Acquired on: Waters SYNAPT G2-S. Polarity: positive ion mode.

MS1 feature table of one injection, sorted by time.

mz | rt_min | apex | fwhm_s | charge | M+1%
831.050 | 7.18 | 9.0e2 | 6 | - | -
844.416 | 7.21 | 9.7e2 | 10 | - | -
738.738 | 7.21 | 9.0e2 | 4 | - | -
182.181 | 7.23 | 8.5e3 | 8 | 1 | 12
738.993 | 7.23 | 1.1e3 | 10 | - | -
755.327 | 7.28 | 1.1e3 | 4 | - | -
280.083 | 7.35 | 7.4e2 | 38 | - | -
271.138 | 7.43 | 1.4e3 | 5 | - | -
273.154 | 7.44 | 5.7e3 | 10 | - | -
217.096 | 7.47 | 2.0e3 | 10 | - | -
953.320 | 7.54 | 1.1e4 | 12 | - | -
841.219 | 7.54 | 1.0e4 | 14 | - | -
893.674 | 7.54 | 6.3e3 | 17 | - | -
1099.750 | 7.54 | 4.7e3 | 14 | - | -
751.993 | 7.54 | 4.5e3 | 10 | - | -
953.193 | 7.54 | 4.4e3 | 17 | - | -
841.104 | 7.54 | 4.3e3 | 17 | - | -
793.603 | 7.54 | 4.1e3 | 12 | - | -
894.242 | 7.54 | 3.5e3 | 17 | - | -
1021.621 | 7.60 | 1.1e4 | 18 | - | -
752.983 | 7.60 | 1.1e4 | 27 | - | -
953.711 | 7.60 | 1.1e4 | 20 | - | -
752.932 | 7.60 | 1.0e4 | 12 | - | -
753.086 | 7.60 | 9.0e3 | 10 | - | -
794.537 | 7.60 | 8.9e3 | 27 | - | -
841.154 | 7.60 | 6.7e3 | 28 | - | -
892.783 | 7.60 | 6.5e3 | 12 | - | -
953.244 | 7.60 | 6.4e3 | 17 | 3 | 214
1100.127 | 7.60 | 6.1e3 | 15 | - | -
1021.768 | 7.60 | 5.7e3 | 25 | - | -
793.648 | 7.60 | 5.7e3 | 12 | - | -
1100.208 | 7.60 | 5.5e3 | 12 | - | -
894.353 | 7.60 | 5.3e3 | 12 | - | -
840.394 | 7.60 | 4.8e3 | 22 | - | -
1021.196 | 7.60 | 4.8e3 | 10 | 2 | 91
841.812 | 7.60 | 3.9e3 | 10 | - | -
953.508 | 7.64 | 1.6e4 | 14 | - | -
841.508 | 7.64 | 1.5e4 | 18 | 1 | 18
841.332 | 7.64 | 1.5e4 | 17 | - | -
894.041 | 7.64 | 1.4e4 | 17 | - | -
953.375 | 7.64 | 1.3e4 | 14 | - | -
794.758 | 7.64 | 1.2e4 | 17 | - | -
953.643 | 7.64 | 1.0e4 | 18 | - | -
794.710 | 7.64 | 1.0e4 | 17 | - | -
893.731 | 7.64 | 9.8e3 | 17 | - | -
794.925 | 7.64 | 8.5e3 | 12 | - | -
1100.049 | 7.64 | 7.2e3 | 9 | - | -
793.925 | 7.64 | 6.6e3 | 16 | - | -
953.845 | 7.64 | 6.2e3 | 18 | - | -
1099.973 | 7.64 | 5.5e3 | 22 | - | -
753.134 | 7.64 | 5.0e3 | 18 | - | -
840.219 | 7.64 | 4.8e3 | 12 | - | -
752.035 | 7.64 | 4.8e3 | 23 | - | -
1100.281 | 7.64 | 4.3e3 | 9 | - | -
753.240 | 7.64 | 3.8e3 | 12 | - | -
751.934 | 7.64 | 3.7e3 | 12 | - | -
752.139 | 7.67 | 5.6e3 | 17 | - | -
793.754 | 7.67 | 5.5e3 | 24 | - | -
752.770 | 7.67 | 4.4e3 | 14 | - | -
273.168 | 7.67 | 4.0e3 | 9 | - | -
751.878 | 7.67 | 3.8e3 | 15 | - | -
840.347 | 7.67 | 3.1e3 | 12 | - | -
794.093 | 7.67 | 2.2e3 | 14 | 3 | 133
751.979 | 7.84 | 3.9e3 | 17 | - | -
953.647 | 8.21 | 4.7e3 | 48 | - | -
841.456 | 8.25 | 3.8e3 | 13 | - | -
841.219 | 8.43 | 4.1e3 | 22 | - | -
841.684 | 8.47 | 3.3e3 | 13 | - | -
893.913 | 8.53 | 6.7e3 | 82 | - | -
1021.538 | 8.53 | 3.5e3 | 11 | - | -
841.565 | 8.64 | 4.8e3 | 72 | - | -
794.864 | 8.72 | 4.3e3 | 15 | - | -
794.648 | 8.72 | 3.8e3 | 88 | - | -
894.165 | 8.78 | 5.2e3 | 83 | - | -
794.758 | 8.82 | 5.0e3 | 47 | - | -
841.213 | 8.86 | 4.6e3 | 55 | - | -
953.374 | 8.90 | 6.0e3 | 77 | - | -
953.307 | 8.90 | 5.5e3 | 38 | - | -
1021.836 | 8.93 | 3.8e3 | 34 | - | -
793.646 | 8.93 | 3.2e3 | 27 | - | -
896.615 | 8.93 | 2.8e3 | 24 | - | -
794.542 | 8.97 | 3.2e3 | 27 | - | -
794.815 | 9.03 | 6.2e3 | 32 | - | -
953.641 | 9.03 | 4.2e3 | 44 | - | -
1021.544 | 9.03 | 4.1e3 | 26 | - | -
794.924 | 9.07 | 4.3e3 | 27 | - | -
1099.892 | 9.07 | 4.2e3 | 27 | - | -
1021.684 | 9.07 | 3.6e3 | 23 | - | -
893.720 | 9.07 | 3.2e3 | 29 | - | -
793.758 | 9.07 | 3.1e3 | 54 | - | -
953.242 | 9.11 | 4.9e3 | 42 | 3 | 128
841.685 | 9.11 | 4.3e3 | 48 | - | -
839.272 | 9.11 | 2.2e3 | 15 | - | -
841.271 | 9.14 | 5.4e3 | 79 | - | -
1100.045 | 9.14 | 4.0e3 | 36 | - | -
752.925 | 9.31 | 2.9e3 | 19 | - | -
841.628 | 9.35 | 5.8e3 | 46 | - | -
794.870 | 9.35 | 4.5e3 | 35 | - | -
841.749 | 9.35 | 3.0e3 | 16 | - | -
893.731 | 9.52 | 3.3e3 | 21 | 2 | 75
